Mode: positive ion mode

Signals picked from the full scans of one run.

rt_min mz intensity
12.50 110.522 8.3e0
12.50 114.972 8.1e0
12.51 125.966 1.1e1
12.51 142.990 1.0e1
12.51 127.962 3.0e0
12.51 155.968 2.0e0
12.52 111.524 3.2e1
12.52 108.020 4.9e0
12.53 205.193 3.0e0
12.54 169.986 9.1e0
12.55 186.972 3.2e1
12.55 243.883 1.5e1
12.55 100.016 1.2e1
12.56 130.964 1.3e1
12.57 124.958 8.1e0
12.57 213.896 6.1e0
12.57 116.968 5.1e0
12.57 102.131 5.1e0
12.57 155.984 3.0e0
12.57 354.949 2.0e0
12.57 101.009 8.1e0
12.57 496.398 6.9e0
12.57 474.347 6.1e0
12.57 102.092 5.1e0
12.58 112.789 3.0e0
12.58 467.894 2.0e0
12.59 145.962 1.4e1
12.59 101.075 1.2e1
12.59 144.991 9.1e0
12.59 381.109 4.1e0
12.59 487.308 2.0e0
12.60 473.355 1.7e1
12.60 512.425 1.6e1
12.60 556.448 6.1e0
12.61 138.974 1.1e1
12.62 149.026 2.3e1
12.62 151.977 5.4e0
12.62 171.992 5.1e0
12.63 158.004 1.0e1
12.63 335.264 4.1e0
12.63 171.157 3.0e0
12.63 111.522 3.5e1
12.63 159.970 1.0e1
12.64 156.987 1.2e1
12.64 114.013 9.3e0
12.64 117.967 9.0e0
12.64 107.077 2.0e0
12.65 182.972 2.8e1
12.65 523.366 9.1e0
12.65 340.367 8.1e0
12.65 125.970 7.1e0
12.65 112.976 7.1e0
12.66 113.968 3.2e1
12.66 163.993 7.0e0
12.67 137.968 9.4e0
12.68 102.509 3.0e0
12.68 115.967 3.0e1
12.68 113.016 1.8e1
12.68 140.468 3.0e0
12.69 165.989 1.5e1
12.69 112.143 3.0e0
12.70 142.965 6.2e0
12.70 125.989 4.1e0
12.71 142.991 1.3e1
12.71 167.992 4.1e0
12.71 112.110 4.1e0
12.71 139.025 3.0e0
12.72 100.961 4.1e0
12.72 102.513 2.0e0
12.73 128.956 2.2e1
12.73 130.966 1.5e1
12.74 101.108 2.0e0
12.74 407.345 1.2e1
12.74 313.910 9.1e0
12.74 157.997 4.1e0
12.74 114.511 2.0e0
12.75 337.279 3.5e1
12.75 156.998 1.3e1
12.75 117.962 1.1e1
12.75 242.887 1.0e1
12.75 116.973 3.0e0
12.77 153.956 8.1e0
12.77 109.524 6.1e0
12.77 185.992 5.1e0
12.78 429.327 2.6e1
12.78 187.954 3.0e0
12.78 201.974 3.0e0
12.79 424.370 1.3e1
12.79 102.013 3.0e0
12.79 102.083 6.1e0
12.80 140.994 2.4e1
12.80 128.961 1.2e1
12.80 109.023 2.0e0
12.80 231.944 2.0e0
12.81 100.013 1.9e1
12.81 108.964 7.1e0
12.82 111.520 3.5e1
12.82 313.906 7.1e0
12.83 241.886 1.9e1
12.83 138.972 1.0e1
12.83 130.959 5.1e0
12.83 101.972 4.8e0
12.83 100.949 3.0e0
12.84 112.328 5.1e0
12.84 195.995 8.1e0
12.85 111.939 3.0e0
12.86 101.011 1.2e1
12.86 407.347 9.1e0
12.87 183.965 4.3e0
12.88 407.336 9.1e0
12.88 163.987 6.1e0
12.88 340.356 5.1e0
12.88 342.906 2.0e0
12.88 111.480 2.0e0
12.89 363.317 1.3e1
12.90 117.962 1.4e1
12.90 473.337 1.2e1
12.90 256.924 8.1e0
12.90 512.410 7.1e0
12.90 102.016 4.1e0
12.90 125.977 6.9e0
12.91 141.958 3.1e1
12.91 154.966 1.6e1
12.92 110.523 6.1e0
12.92 474.377 5.3e0
12.92 113.520 5.1e0
12.92 108.961 3.0e0
12.93 115.971 2.7e1
12.94 205.202 5.1e0
12.94 101.967 5.1e0
12.95 100.015 1.5e1
12.95 142.959 7.1e0
12.95 128.035 4.1e0
12.95 111.770 2.0e0
12.97 141.962 3.7e1
12.97 223.989 1.9e1
12.97 571.458 3.0e0
12.98 182.970 3.3e1
12.98 125.966 1.3e1
12.98 126.975 3.0e0
12.99 157.999 6.1e0
12.99 498.407 2.0e0
13.00 341.272 1.1e1
13.00 114.016 6.1e0
13.00 124.958 5.4e0
13.00 276.901 5.1e0
13.00 201.988 2.0e0
13.01 156.993 1.4e1
13.01 178.993 7.6e0
13.01 111.810 5.1e0
13.01 224.988 5.1e0
13.01 165.993 1.7e1
13.01 452.381 4.1e0
13.02 158.962 3.1e1
13.02 101.073 1.6e1
13.03 140.995 3.0e1
13.03 658.505 3.0e0
13.04 112.519 2.9e1
13.04 128.955 1.3e1
13.04 101.508 9.1e0
13.04 522.512 4.1e0
13.05 113.019 2.3e1
13.05 154.968 1.1e1
13.06 113.967 3.0e1
13.06 100.009 9.1e0
13.06 588.657 2.0e0
13.06 241.891 2.6e1
13.06 215.888 9.1e0
13.06 102.037 3.0e0
13.07 125.970 7.1e0
13.07 167.988 6.1e0
13.07 113.519 2.0e0
13.08 356.294 2.0e0
13.09 137.966 1.1e1
13.09 124.957 7.4e0
13.10 117.962 1.0e1
13.10 111.674 2.0e0
13.11 337.280 3.3e1
13.11 100.012 1.9e1
13.11 130.964 4.5e0
13.11 133.928 4.1e0
13.11 580.618 2.0e0
13.12 113.016 2.3e1
13.12 158.004 8.1e0
13.12 185.991 7.1e0
13.12 174.959 3.0e0
13.12 394.345 6.1e0
13.12 100.085 3.0e0
13.13 243.888 2.9e1
13.15 112.518 2.7e1
13.15 165.987 1.7e1
13.15 169.977 4.1e0
13.16 128.954 1.0e1
13.16 159.977 8.1e0
13.17 101.510 1.0e1
13.17 163.996 8.0e0
13.17 101.015 7.1e0
13.17 166.992 4.1e0
13.17 598.480 3.0e0
13.17 617.402 2.0e0
